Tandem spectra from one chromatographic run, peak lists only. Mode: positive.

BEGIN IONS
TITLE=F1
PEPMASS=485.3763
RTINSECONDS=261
105.0293 110
106.0328 12
133.0301 14
149.0644 6
177.0624 9
191.0798 136
192.0825 36
371.2278 13
375.2033 139
376.2069 33
403.2348 9
404.2397 7
405.2499 6
483.3604 107
485.3763 999
END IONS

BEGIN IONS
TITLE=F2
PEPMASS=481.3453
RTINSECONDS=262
89.0161 115
105.0292 679
106.0312 64
133.0495 72
149.0636 77
177.0604 56
179.0401 51
191.0799 999
192.0835 84
241.0876 46
371.2342 78
479.3614 93
481.3462 132
END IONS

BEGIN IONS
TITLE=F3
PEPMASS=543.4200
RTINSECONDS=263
89.0161 9
148.9918 6
177.0269 7
179.0411 28
243.1351 16
474.2367 7
489.2782 6
519.2715 16
540.3929 13
541.3475 11
541.4044 111
543.4202 999
END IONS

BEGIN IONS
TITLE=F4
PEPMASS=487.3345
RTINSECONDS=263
484.3668 61
485.3759 999
487.3367 264
END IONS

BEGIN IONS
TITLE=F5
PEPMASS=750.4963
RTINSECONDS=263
89.0150 81
102.9978 51
133.0503 120
177.0849 72
197.0461 276
199.0443 63
257.1560 83
283.0931 507
284.0966 105
285.0887 188
747.5117 999
748.5154 596
END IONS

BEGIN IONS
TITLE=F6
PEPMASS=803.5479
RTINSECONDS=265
89.0169 52
133.0502 72
161.0663 50
175.0810 66
177.0824 46
219.1141 42
237.0917 125
245.1304 56
255.2118 913
256.2133 141
283.2460 999
284.2500 221
285.2564 61
289.1635 72
293.1594 106
337.1886 110
413.2582 160
775.5369 89
800.5905 77
801.5165 100
801.5729 133
END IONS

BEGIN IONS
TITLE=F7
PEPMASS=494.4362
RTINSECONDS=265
71.0373 108
85.0565 406
89.0161 202
104.9940 472
117.0534 109
133.0511 229
149.0272 766
150.0281 112
169.1669 65
177.0255 378
177.0847 84
179.0403 69
199.0681 999
237.0917 68
239.1263 78
285.2644 86
362.1891 143
385.2482 89
431.3426 156
477.4117 90
491.2946 219
491.3642 110
END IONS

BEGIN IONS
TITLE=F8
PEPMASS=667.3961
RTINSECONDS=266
86.9999 10
89.0160 10
129.0557 21
133.0513 10
197.0474 10
198.0533 8
199.0454 54
255.2141 18
257.1547 11
283.0909 8
284.0952 24
285.0899 121
286.0922 16
287.1487 9
322.2949 31
579.2567 27
580.2625 8
608.1851 10
664.3646 9
664.4409 27
665.4570 85
667.3963 999
END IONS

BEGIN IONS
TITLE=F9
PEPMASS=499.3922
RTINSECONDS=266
99.0015 7
104.9931 33
131.0497 8
139.0404 12
147.0851 7
148.9929 15
149.0275 82
149.0648 11
150.0301 10
161.0995 9
177.0262 25
179.0410 7
197.0535 8
225.0891 21
265.0927 8
383.2697 7
385.2478 17
395.2718 7
445.2498 12
496.3690 51
497.3761 156
499.3923 999
END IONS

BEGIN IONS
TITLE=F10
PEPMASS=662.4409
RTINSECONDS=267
87.0006 80
133.0508 160
197.0461 693
198.0520 84
199.0452 176
209.1292 89
213.1261 65
237.1254 90
239.1415 84
255.1385 61
257.1525 73
283.0924 999
284.0944 137
285.0888 346
322.2942 231
413.3168 68
495.2603 74
579.3516 97
581.3605 267
582.3723 73
659.4586 766
660.4606 430
END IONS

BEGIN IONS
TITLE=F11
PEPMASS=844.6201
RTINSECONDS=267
89.0155 159
133.0514 286
161.0652 132
175.0819 80
177.0823 233
187.0824 75
245.1313 158
255.2112 114
275.1819 152
283.2464 999
284.2488 95
289.1630 253
321.1919 61
479.3911 60
501.3717 149
571.3507 67
841.4648 151
841.5829 235
842.4581 136
842.5259 154
842.5998 104
844.6118 187
END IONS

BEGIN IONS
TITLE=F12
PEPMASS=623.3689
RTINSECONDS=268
86.9997 5
129.0553 6
197.0455 9
199.0443 51
200.0486 9
257.1545 8
283.0930 8
284.0952 11
285.0896 78
286.0934 14
322.2953 16
393.9594 8
415.9645 6
455.9817 8
475.9895 10
477.9826 16
540.0028 35
558.0151 14
620.4223 7
621.3525 7
621.4339 30
623.3685 999
END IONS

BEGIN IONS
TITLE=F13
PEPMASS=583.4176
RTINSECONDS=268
175.0439 46
177.0402 88
327.2014 64
580.4252 84
581.3275 82
581.4365 999
583.4187 557
END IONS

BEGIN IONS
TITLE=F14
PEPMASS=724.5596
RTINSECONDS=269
117.0530 46
133.0510 52
229.1212 999
230.1238 112
296.2772 51
625.3936 79
721.4908 693
722.4926 405
END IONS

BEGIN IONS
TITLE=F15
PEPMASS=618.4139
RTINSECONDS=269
139.0406 124
197.0462 593
199.0435 219
209.1305 116
239.1403 114
283.0922 948
284.0973 162
285.0894 149
322.2975 147
393.9594 216
413.9653 113
415.9702 123
455.9796 140
475.9838 186
477.9828 323
535.3203 229
537.3339 377
538.3389 137
540.0026 999
558.0135 296
615.4337 784
616.4354 556
END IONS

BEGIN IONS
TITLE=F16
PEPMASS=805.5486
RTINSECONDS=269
89.0159 6
133.0494 12
161.0656 7
214.0932 5
245.1328 13
246.1357 7
283.2448 13
284.2495 10
287.1295 5
289.1620 7
290.1655 9
457.3469 6
466.2484 10
498.2361 6
549.3001 10
802.5953 6
803.5652 9
805.5490 999
END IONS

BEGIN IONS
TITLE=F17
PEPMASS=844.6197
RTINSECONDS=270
89.0156 307
133.0510 738
161.0651 445
177.0838 346
187.0845 128
205.0963 126
245.1324 630
246.1377 113
255.2121 999
256.2166 163
269.2296 114
271.1523 152
283.2464 868
284.2493 189
289.1629 665
290.1668 123
291.1786 145
313.2230 470
314.2258 117
333.1940 172
571.3442 223
844.6213 439
END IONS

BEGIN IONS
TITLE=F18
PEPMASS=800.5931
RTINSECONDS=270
89.0157 245
133.0296 105
133.0506 455
161.0652 477
177.0843 180
187.0848 98
205.0976 98
227.1202 105
245.1327 715
246.1353 118
255.2112 97
271.1512 97
283.2460 999
284.2495 151
289.1632 582
290.1669 125
333.1926 164
443.2575 109
509.3078 191
527.3194 300
528.3212 100
800.5915 158
END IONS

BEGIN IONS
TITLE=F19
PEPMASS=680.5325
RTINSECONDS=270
229.1210 689
230.1250 80
268.2432 45
296.2776 191
621.3967 44
677.4623 999
678.4661 597
END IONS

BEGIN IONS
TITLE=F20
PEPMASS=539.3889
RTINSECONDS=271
149.0284 93
175.0478 76
177.0387 156
282.2636 69
283.1684 45
387.2434 80
536.4000 76
537.4109 999
539.3901 681
END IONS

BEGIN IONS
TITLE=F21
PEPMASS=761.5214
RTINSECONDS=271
133.0511 9
155.0366 9
171.0328 7
186.0594 6
200.0783 9
214.0929 6
227.1048 5
230.0899 10
243.1001 14
245.1330 6
284.2473 6
413.3145 15
422.2195 20
454.2115 6
505.2715 15
665.4453 6
731.5116 9
758.4645 9
758.5480 6
759.5172 20
761.5216 999
END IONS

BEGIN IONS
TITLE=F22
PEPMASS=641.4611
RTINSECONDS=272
149.0263 17
193.0584 18
229.1214 22
230.1254 19
231.1271 8
232.0963 7
268.2450 17
296.2791 74
297.2821 16
511.3577 7
608.1860 15
609.1893 9
610.1849 8
624.1796 16
625.1841 7
626.1805 8
638.4661 12
639.2070 14
639.4818 154
641.4606 999
END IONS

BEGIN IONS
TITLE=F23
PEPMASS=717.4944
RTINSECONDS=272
89.0154 13
127.0007 7
133.0509 16
142.0253 9
156.0443 14
186.0584 30
199.0681 20
215.0652 10
293.1927 18
321.1915 37
369.2840 28
370.2902 7
378.1929 20
385.2825 13
461.2453 24
493.3109 8
507.3261 7
621.4181 9
714.4640 10
714.5182 13
715.4824 48
717.4933 999
END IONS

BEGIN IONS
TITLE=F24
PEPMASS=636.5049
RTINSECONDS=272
125.0594 50
215.1030 40
229.1208 999
230.1240 144
296.2793 128
633.4347 499
634.4381 304
END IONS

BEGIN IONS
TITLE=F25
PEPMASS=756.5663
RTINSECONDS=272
89.0150 67
133.0286 46
133.0514 147
161.0652 123
175.0805 41
245.1334 75
255.2125 199
256.2169 48
269.2289 999
270.2327 183
275.1825 45
277.1630 85
283.2456 606
284.2510 94
289.1637 102
313.2224 134
314.2240 46
465.2814 68
483.2883 41
753.5006 207
754.5102 156
756.5611 123
END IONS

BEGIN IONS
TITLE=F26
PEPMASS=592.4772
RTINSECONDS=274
125.0593 51
215.1040 48
229.1209 999
230.1241 142
299.2063 41
347.1938 71
589.4098 43
END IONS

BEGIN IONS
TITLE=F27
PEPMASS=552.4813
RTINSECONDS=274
71.0370 139
85.0562 293
99.0030 78
117.0514 141
133.0647 105
175.0847 99
177.0810 117
189.0649 92
219.1135 660
254.2278 370
285.2628 103
397.3199 99
435.2464 87
447.2076 87
520.2413 87
521.2849 134
522.2872 97
549.2845 999
549.4081 491
550.2866 923
550.4144 300
550.6273 476
END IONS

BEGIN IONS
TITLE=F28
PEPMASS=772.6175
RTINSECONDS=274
89.0170 106
133.0506 354
175.0838 129
177.0826 173
201.0884 73
205.0974 73
221.1139 74
231.1526 91
239.1397 70
245.1311 70
269.2304 371
270.2318 107
274.9694 112
275.1816 109
287.1405 93
289.1629 87
296.2787 233
297.2619 999
298.2673 194
357.1360 86
769.5458 426
770.5522 263
END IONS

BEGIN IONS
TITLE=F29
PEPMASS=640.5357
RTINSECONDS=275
85.0562 156
87.0001 62
89.0156 592
105.0292 177
117.0528 60
133.0502 739
134.0553 61
171.1090 74
177.0835 419
191.0795 553
221.1129 107
268.2449 272
296.2781 999
297.2823 227
321.1900 82
341.3285 89
371.2172 98
623.5083 148
624.5131 57
637.4606 226
638.4226 61
638.4708 119
END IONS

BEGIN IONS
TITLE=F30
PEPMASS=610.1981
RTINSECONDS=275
84.9839 175
175.0829 219
203.0805 101
221.0935 974
222.0978 83
277.1620 97
321.1916 791
322.1979 108
494.1470 999
495.1502 342
496.1492 480
497.1519 134
522.1437 164
524.1461 90
581.1581 120
582.2026 309
583.2063 101
584.2042 137
607.4510 149
607.5264 319
608.5302 176
610.1979 906
END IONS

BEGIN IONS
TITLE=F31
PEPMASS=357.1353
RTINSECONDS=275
109.0249 42
123.0436 117
142.9035 132
261.1434 41
355.1382 112
355.2114 38
355.2730 40
355.3662 42
357.1362 999
END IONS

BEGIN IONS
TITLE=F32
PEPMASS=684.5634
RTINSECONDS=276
89.0154 94
102.9975 49
133.0505 92
177.0842 55
191.0781 75
233.0970 83
268.2454 281
269.2280 48
281.1591 118
296.2785 999
297.2811 228
357.1329 137
358.1400 50
575.3794 43
681.3217 52
681.4157 270
681.4917 264
682.4145 196
682.4897 130
682.5327 122
END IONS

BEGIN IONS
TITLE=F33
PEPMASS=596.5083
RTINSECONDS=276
84.9835 64
85.0565 57
89.0153 288
105.0292 298
133.0505 400
171.1087 290
172.1125 57
175.0823 112
177.0833 183
191.0795 999
192.0827 110
203.0805 49
221.0930 257
233.1322 81
268.2468 49
296.2782 168
297.2824 45
321.1907 222
327.1847 59
579.4787 72
593.4365 110
594.4454 51
END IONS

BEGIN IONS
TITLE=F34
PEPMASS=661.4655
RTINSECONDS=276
89.0169 44
117.0309 89
133.0278 47
133.0497 42
179.0405 54
195.1102 163
281.1380 117
282.1418 46
322.2987 55
371.1487 153
413.3166 39
439.1946 41
449.2976 119
495.2612 106
551.3296 70
617.4772 54
658.3302 39
658.4906 137
659.3260 152
659.4520 410
659.5074 685
661.4664 999
END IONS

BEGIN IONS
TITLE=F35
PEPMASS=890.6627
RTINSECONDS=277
89.0155 272
111.0777 112
131.0347 92
133.0297 117
133.0503 782
161.0651 181
175.0820 406
177.0833 435
201.1021 145
205.0972 100
219.1139 126
221.1165 95
231.1525 378
255.2121 999
256.2157 167
257.1705 162
275.1824 550
276.1868 116
319.2120 115
645.4214 97
873.6357 147
890.6620 543
END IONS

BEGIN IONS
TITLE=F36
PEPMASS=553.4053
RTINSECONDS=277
84.9832 67
89.0152 43
133.0503 64
161.0637 29
175.0836 123
191.0793 58
193.0953 20
203.0793 31
221.0940 274
222.0975 50
254.2269 30
265.1235 35
282.2641 22
321.1928 117
322.1979 23
550.2891 33
550.4113 28
550.6260 28
551.3072 27
551.4235 200
551.6356 22
553.4056 999
END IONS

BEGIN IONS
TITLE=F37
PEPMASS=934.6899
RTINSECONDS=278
89.0166 639
111.0754 263
133.0304 342
133.0498 999
161.0647 370
175.0819 826
177.0810 490
201.0998 242
221.1152 247
227.1809 340
231.1515 559
255.2113 904
256.2162 270
257.1707 240
275.1833 588
349.1900 215
931.5578 304
931.6003 314
931.6496 425
932.6119 232
932.6739 236
934.6805 814
END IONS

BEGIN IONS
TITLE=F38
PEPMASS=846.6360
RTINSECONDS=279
87.0001 79
89.0159 297
111.0778 133
133.0294 166
133.0506 840
161.0651 168
175.0819 520
176.0858 97
177.0838 392
201.1020 114
205.0957 116
219.1133 112
231.1523 445
232.1561 97
255.2120 999
256.2157 178
257.1718 154
275.1826 708
276.1868 114
531.3125 100
829.6111 128
846.6297 397
END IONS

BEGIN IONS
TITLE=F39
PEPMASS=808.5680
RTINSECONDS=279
133.0514 12
325.2608 11
579.3487 12
805.5520 25
806.5534 15
808.5677 999
END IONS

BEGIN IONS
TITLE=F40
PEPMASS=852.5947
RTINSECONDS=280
89.0156 108
133.0296 69
133.0502 288
161.0657 66
175.0818 166
177.0825 114
201.1036 55
219.1144 34
231.1520 79
245.0763 56
275.1807 161
277.1982 41
281.2307 227
295.1373 71
309.2619 58
323.1285 172
324.1294 36
325.2585 158
341.1371 99
849.5773 230
850.5782 223
852.5967 999
END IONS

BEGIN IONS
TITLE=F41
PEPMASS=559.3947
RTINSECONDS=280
95.0442 18
117.0320 25
123.0772 13
124.0495 22
133.0505 17
137.0994 19
153.0574 16
165.0609 18
181.0533 20
191.0801 17
195.1103 20
257.1542 16
267.1186 14
271.1717 114
281.2311 13
286.1868 14
373.1479 16
461.2983 14
556.4254 82
557.3745 73
557.4333 213
559.3942 999
END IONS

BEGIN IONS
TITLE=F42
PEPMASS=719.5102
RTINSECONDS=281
175.0829 5
491.2922 16
717.4974 9
719.5098 999
END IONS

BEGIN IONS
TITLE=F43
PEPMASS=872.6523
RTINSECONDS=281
89.0162 526
111.0775 232
133.0293 192
133.0503 990
161.0650 250
175.0828 648
177.0837 540
205.0984 161
219.1130 210
221.1167 139
231.1519 618
257.1707 183
275.1832 970
276.1866 201
281.2301 999
282.2326 224
283.2448 170
319.2123 179
531.3138 128
601.3975 155
855.6245 146
872.6537 406
END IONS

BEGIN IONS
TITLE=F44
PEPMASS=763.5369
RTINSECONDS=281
89.0158 18
104.9933 15
133.0296 12
133.0482 26
175.0820 19
231.1531 19
275.1845 18
281.2292 21
283.0915 28
285.0895 12
295.2105 13
325.2615 17
462.2398 14
535.2690 50
535.3201 14
536.2713 13
619.3289 14
701.3711 39
702.3779 24
760.5620 27
761.5239 106
763.5380 999
END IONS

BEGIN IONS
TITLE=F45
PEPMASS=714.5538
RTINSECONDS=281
89.0159 449
111.0779 272
133.0294 347
133.0502 803
147.0471 167
161.0644 299
175.0827 963
177.0828 350
201.1014 192
205.0976 246
219.1138 293
231.1522 958
232.1547 164
247.1490 322
255.2124 985
275.1825 999
276.1865 233
319.2132 122
399.2297 254
469.3108 262
711.5342 182
712.5400 146
END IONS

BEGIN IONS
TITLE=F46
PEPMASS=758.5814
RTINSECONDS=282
89.0162 328
111.0784 316
117.0152 263
133.0293 644
133.0507 999
161.0635 288
175.0828 609
177.0844 448
197.0462 342
219.1141 234
231.1522 731
233.1538 228
247.1490 304
255.2113 592
275.1808 878
283.0928 769
311.2055 249
505.3358 226
755.4610 392
755.5434 682
756.4709 342
756.5667 587
END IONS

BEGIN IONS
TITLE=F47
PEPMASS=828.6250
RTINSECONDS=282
89.0158 391
111.0773 165
133.0302 297
133.0506 999
161.0646 208
175.0826 687
177.0837 474
201.1020 181
205.0980 207
219.1156 183
231.1521 680
232.1566 164
257.1703 125
275.1823 790
276.1860 130
281.2307 921
282.2323 128
319.2127 181
487.2828 134
557.3691 154
811.5991 134
828.6261 288
END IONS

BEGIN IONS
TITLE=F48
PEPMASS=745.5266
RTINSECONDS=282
133.0501 7
175.0837 7
283.2450 26
284.2492 8
321.1919 7
491.2928 16
742.4433 12
743.4594 8
743.5279 22
745.5265 999
END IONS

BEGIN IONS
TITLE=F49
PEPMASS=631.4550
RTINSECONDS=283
89.0153 26
109.0619 21
133.0315 17
133.0499 29
161.0629 16
175.0824 65
192.0745 27
226.9496 17
231.1522 40
267.1764 21
275.1820 36
281.2308 74
285.1894 310
286.1915 52
329.2220 20
373.2461 20
403.2375 48
417.2750 28
628.4316 16
628.4849 39
629.4379 324
631.4547 999
END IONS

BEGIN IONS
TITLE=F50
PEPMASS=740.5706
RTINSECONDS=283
89.0149 412
111.0767 258
133.0290 342
133.0508 538
161.0658 223
175.0826 742
177.0851 308
201.1015 174
219.1136 173
231.1523 836
275.1824 999
276.1882 186
281.2295 614
283.2454 559
285.0893 216
286.0913 147
335.1718 278
399.2277 251
469.3106 239
573.3470 148
737.5226 276
738.5239 201
END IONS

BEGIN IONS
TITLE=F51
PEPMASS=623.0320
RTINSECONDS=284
163.0816 59
195.1110 111
219.1508 85
249.1274 44
289.9267 40
329.9460 37
331.9411 96
351.9472 66
353.9437 43
373.9534 39
393.9608 151
395.9557 36
413.9681 118
415.9641 109
455.9811 165
457.9763 57
475.9883 193
477.9842 306
540.0032 865
541.0045 97
558.0147 295
623.0327 999
END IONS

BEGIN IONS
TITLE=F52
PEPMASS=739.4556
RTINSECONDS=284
86.9998 8
89.0170 9
104.9931 8
133.0500 21
175.0826 12
197.0467 12
198.0500 10
199.0437 34
231.1525 19
275.1839 18
281.2305 17
283.0924 16
283.2428 11
284.0962 17
285.0893 106
286.0938 34
335.1703 14
349.1918 8
736.5078 16
737.4578 9
737.5153 26
739.4557 999
END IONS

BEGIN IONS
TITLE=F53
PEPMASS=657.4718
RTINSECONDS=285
89.0170 19
124.0498 18
133.0519 23
205.0948 27
247.1498 16
268.2427 17
275.1442 28
295.1336 20
297.2220 28
319.1732 25
321.1917 250
322.1918 27
323.1295 60
337.1879 107
338.1914 33
341.1445 16
403.2354 48
404.2363 18
654.4992 85
655.3871 21
655.4719 114
657.4716 999
END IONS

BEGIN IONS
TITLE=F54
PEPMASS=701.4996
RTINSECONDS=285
124.0494 27
133.0512 21
207.1114 20
221.0941 77
265.1262 20
265.1615 21
275.1464 20
283.2449 150
284.2502 49
293.1587 42
297.2251 33
321.1923 62
323.1286 47
323.2418 21
335.1718 40
337.1872 22
447.2649 21
698.4197 95
698.5267 46
699.4344 50
699.4952 179
701.5004 999
END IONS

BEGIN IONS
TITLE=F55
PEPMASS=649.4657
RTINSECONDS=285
109.0607 16
124.0496 17
133.0296 16
133.0504 18
151.1147 14
161.0665 17
175.0864 13
185.1285 14
197.1263 24
215.1045 38
219.0785 13
219.1140 13
241.1604 34
281.2306 30
285.1884 53
297.2264 26
339.1446 16
577.3689 20
615.4203 14
646.4722 122
647.4548 74
649.4666 999
END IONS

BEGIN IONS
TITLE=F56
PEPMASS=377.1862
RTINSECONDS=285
89.0176 41
101.0167 42
124.0497 65
142.9054 151
297.2227 999
298.2292 73
339.1434 154
END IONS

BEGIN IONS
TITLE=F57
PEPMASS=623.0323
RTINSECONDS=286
269.9173 36
285.1890 173
287.9297 37
289.9261 66
331.9401 103
351.9473 78
353.9433 38
393.9611 191
413.9681 128
415.9634 119
455.9807 171
457.9774 66
475.9889 193
477.9844 313
478.9863 48
540.0031 886
541.0074 102
558.0147 303
623.0328 999
END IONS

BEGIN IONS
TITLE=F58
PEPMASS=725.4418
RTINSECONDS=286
133.0493 12
175.0819 11
269.2291 45
275.1835 18
283.2466 18
296.2777 43
309.2633 14
367.2684 13
399.1686 15
495.2590 31
496.2686 11
551.3254 31
552.3278 12
591.3654 15
607.3893 22
608.3952 19
663.4532 16
664.4538 13
693.4160 11
723.4195 12
723.5380 55
725.4418 999
END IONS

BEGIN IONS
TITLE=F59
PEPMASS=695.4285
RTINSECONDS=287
104.9927 14
133.0512 8
175.0827 6
197.0490 12
198.0503 5
199.0441 52
200.0457 8
269.2286 9
283.0928 24
284.0954 19
285.0904 103
286.0944 17
349.1923 6
399.1682 21
692.4739 8
693.4174 5
693.4904 26
695.4280 999
END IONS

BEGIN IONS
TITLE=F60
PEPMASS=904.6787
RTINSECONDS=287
86.9992 66
89.0154 237
133.0499 421
161.0658 119
175.0811 192
177.0820 201
219.1128 95
221.0939 162
231.1497 179
265.1219 78
269.2299 387
270.2325 100
275.1829 193
321.1909 999
322.1944 213
341.2558 101
365.2188 63
901.5612 117
901.6212 83
902.6140 88
902.6545 90
904.6737 416
END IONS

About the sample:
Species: Pseudo-nitzschia multistriata
Acquired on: impact HD
Study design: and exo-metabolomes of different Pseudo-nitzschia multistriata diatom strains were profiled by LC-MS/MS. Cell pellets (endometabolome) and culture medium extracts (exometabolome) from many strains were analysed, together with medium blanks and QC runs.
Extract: methanol; C18 solid phase extraction
Material: culture supernatant (exometabolome)
Study: Pseudo-nitzschia multistriata
Keywords: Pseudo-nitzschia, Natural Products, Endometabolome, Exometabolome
